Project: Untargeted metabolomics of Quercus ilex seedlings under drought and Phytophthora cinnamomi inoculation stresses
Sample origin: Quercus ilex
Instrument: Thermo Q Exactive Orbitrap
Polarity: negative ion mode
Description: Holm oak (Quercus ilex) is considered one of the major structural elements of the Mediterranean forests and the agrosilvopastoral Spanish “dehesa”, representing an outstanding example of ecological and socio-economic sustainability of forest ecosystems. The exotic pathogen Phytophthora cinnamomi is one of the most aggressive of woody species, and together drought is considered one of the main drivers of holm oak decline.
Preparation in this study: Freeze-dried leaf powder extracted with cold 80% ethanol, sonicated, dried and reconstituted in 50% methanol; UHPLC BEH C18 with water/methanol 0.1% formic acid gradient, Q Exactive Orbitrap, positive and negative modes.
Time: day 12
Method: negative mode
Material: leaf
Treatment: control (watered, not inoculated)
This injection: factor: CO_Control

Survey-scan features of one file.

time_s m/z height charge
26 546.8375 1.7e6 -
26 682.8124 1.6e6 -
26 410.8626 1.3e6 -
26 750.7997 1.2e6 -
26 630.7990 9.5e5 -
27 500.8447 7.6e6 -
27 468.8965 7.2e6 -
27 432.8569 6.8e6 -
27 364.8693 6.3e6 -
27 568.8317 5.5e6 1
27 552.8578 5.4e6 1
27 384.9351 4.8e6 -
27 173.1042 3.7e6 1
27 536.8838 3.1e6 -
27 350.8931 2.4e6 -
27 241.0918 2.0e6 -
27 282.9062 2.0e6 -
27 212.9208 1.6e6 -
27 198.9449 8.8e5 -
27 270.8908 2.0e6 -
27 270.9002 9.9e5 -
27 154.0621 9.6e5 -
27 338.8875 8.6e5 -
27 131.0461 7.8e6 -
27 104.0353 4.4e6 -
27 101.0242 3.6e6 -
28 145.0617 6.1e6 -
28 156.9252 4.1e6 -
28 202.9411 9.0e5 -
28 108.9018 8.6e6 -
28 110.8988 5.5e6 -
28 305.0642 4.9e6 -
28 419.0492 4.8e6 -
28 80.9748 3.8e6 -
28 170.9019 3.1e6 -
28 421.0461 2.5e6 -
28 435.0239 2.1e6 -
28 247.0588 2.0e6 -
28 132.9462 2.0e6 -
28 307.0611 1.9e6 -
28 82.9719 1.8e6 -
28 259.8081 1.2e6 -
28 75.0085 1.1e6 -
28 71.0137 6.2e6 -
28 217.0186 5.4e6 -
28 491.1614 4.9e6 -
28 435.0437 4.8e6 -
28 217.0209 3.9e6 -
28 204.0047 3.0e6 -
28 147.0490 3.0e6 -
28 128.0352 2.8e6 -
28 78.9589 2.7e6 -
28 283.0491 2.6e6 -
28 253.0564 2.6e6 -
28 472.1666 1.9e6 -
28 102.0559 1.6e6 -
28 326.1089 1.5e6 -
28 305.9179 1.1e6 -
28 176.0565 9.7e5 -
28 220.0821 9.7e5 -
28 331.0881 8.0e6 -
28 351.1099 5.5e6 -
28 541.1364 3.6e6 -
28 437.0405 3.2e6 -
28 488.1620 2.9e6 -
28 451.0176 2.4e6 -
28 289.9051 2.2e6 -
28 703.2072 2.1e6 -
28 453.0149 2.1e6 -
28 497.0442 1.8e6 -
28 259.0218 1.7e6 -
28 471.1354 1.6e6 -
28 243.0274 1.6e6 -
28 373.0983 1.3e6 -
28 95.0137 1.3e6 -
28 213.5090 1.1e6 -
28 291.9021 1.0e6 -
29 213.0169 8.8e6 -
29 131.0348 8.0e6 -
29 124.9912 7.5e6 -
29 539.1381 6.3e6 -
29 507.1561 6.0e6 -
29 85.0292 5.9e6 -
29 307.0434 5.8e6 -
29 349.0726 5.5e6 -
29 211.0705 4.6e6 -
29 375.1142 4.1e6 -
29 308.0986 3.9e6 -
29 317.0544 3.6e6 -
29 116.9284 3.5e6 -
29 278.9813 3.2e6 -
29 218.0671 3.2e6 -
29 331.0795 3.2e6 -
29 155.0116 3.0e6 -
29 151.0611 3.0e6 -
29 359.1194 2.9e6 -
29 322.0829 2.6e6 -
29 118.9984 2.6e6 -
29 251.0407 2.3e6 -
29 261.0376 2.0e6 -
